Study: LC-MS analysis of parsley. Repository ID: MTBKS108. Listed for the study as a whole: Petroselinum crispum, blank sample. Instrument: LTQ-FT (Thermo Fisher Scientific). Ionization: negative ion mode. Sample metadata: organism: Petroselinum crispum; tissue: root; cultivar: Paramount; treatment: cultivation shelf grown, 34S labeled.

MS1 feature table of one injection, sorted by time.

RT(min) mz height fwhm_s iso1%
70.32 671.967 1.5e4 21 -
70.32 789.635 1.5e4 23 -
70.32 1348.941 1.4e4 24 -
70.32 559.452 1.3e4 19 -
70.32 449.944 1.3e4 21 -
70.32 613.236 1.3e4 28 -
70.32 1140.444 1.3e4 28 -
70.36 552.740 1.5e4 9 -
70.40 564.219 3.7e4 19 30
70.40 1124.474 1.4e4 28 -
70.43 1139.441 2.0e4 28 -
70.43 1156.411 1.6e4 28 45
70.43 650.165 1.6e4 35 -
70.55 1199.562 1.8e4 14 73
70.63 655.270 1.3e4 22 41
70.80 403.224 1.5e4 21 23
70.89 641.203 3.1e4 23 34
71.01 606.229 1.3e4 26 38
71.06 638.292 2.0e4 18 33
71.10 623.192 7.5e4 18 35
71.23 923.313 7.3e4 18 49
71.23 501.156 2.4e4 20 29
71.23 547.161 2.2e4 20 28
71.35 596.245 6.2e4 35 31
71.43 909.334 7.2e4 28 54
71.48 569.308 1.4e4 18 32
71.52 221.093 2.3e4 13 12
71.56 1063.598 4.9e4 15 61
71.56 881.454 1.5e4 15 43
71.60 564.219 1.3e4 56 27
71.65 675.360 3.1e4 18 37
71.65 181.071 2.0e4 30 -
71.82 577.240 2.1e4 18 30
71.95 594.265 1.6e4 18 38
72.03 608.245 1.3e4 21 33
72.16 181.072 1.4e4 28 -
72.29 388.213 3.3e4 18 21
72.33 721.365 2.0e4 21 34
72.37 181.071 1.9e4 92 -
72.80 531.281 3.1e4 17 24
72.88 953.323 1.7e4 19 61
72.88 560.299 1.3e4 22 28
73.00 721.365 3.8e4 19 40
73.04 287.048 1.5e4 34 28
73.08 608.281 4.1e4 19 26
73.08 641.203 3.7e4 16 42
73.08 687.208 2.5e4 16 37
73.08 1120.626 1.7e4 25 -
73.08 181.071 1.7e4 44 -
73.08 1127.652 1.4e4 23 -
73.08 1122.375 1.4e4 25 -
73.12 750.211 2.1e4 27 -
73.12 748.650 1.6e4 29 -
73.12 893.281 1.5e4 16 45
73.16 1060.219 7.4e4 21 82
73.16 854.145 3.0e4 23 49
73.16 843.105 2.6e4 32 -
73.16 517.720 2.5e4 32 -
73.16 964.837 2.5e4 32 -
73.16 962.256 2.5e4 27 -
73.16 519.215 2.4e4 32 29
73.16 614.745 2.3e4 27 -
73.16 562.076 2.2e4 32 -
73.16 516.976 2.1e4 32 -
73.16 562.956 2.1e4 32 -
73.16 967.431 1.9e4 27 -
73.16 612.651 1.9e4 32 -
73.16 747.095 1.9e4 29 -
73.16 677.028 1.7e4 29 -
73.16 959.689 1.7e4 27 -
73.16 561.199 1.5e4 29 -
73.16 614.165 1.5e4 31 -
73.16 563.838 1.4e4 32 -
73.16 675.756 1.4e4 29 -
73.16 560.325 1.4e4 32 -
73.16 610.571 1.3e4 34 -
73.16 481.137 1.2e4 29 -
73.19 297.077 1.8e4 27 19
73.19 614.171 1.4e4 13 -
73.19 552.752 1.3e4 29 -
73.19 673.226 1.3e4 29 -
73.23 1124.128 1.5e4 31 -
73.27 653.286 1.5e4 13 37
73.27 1281.457 1.5e4 20 82
73.34 357.218 1.8e4 20 18
73.41 293.176 2.3e4 21 18
73.57 181.071 1.8e4 37 -
73.61 399.108 2.0e4 18 22
73.74 251.071 6.5e4 36 -
73.79 826.411 1.7e4 18 38
73.79 474.262 1.6e4 18 30
74.00 181.071 1.9e4 77 -
74.13 955.318 2.6e4 18 52
74.39 364.175 3.9e4 21 21
74.43 1035.329 1.9e4 18 57
74.52 697.228 5.8e4 16 40
74.56 620.245 3.6e4 15 28
74.56 1000.302 1.7e4 18 50
74.81 905.303 3.8e4 37 50
74.86 357.218 4.6e4 19 20
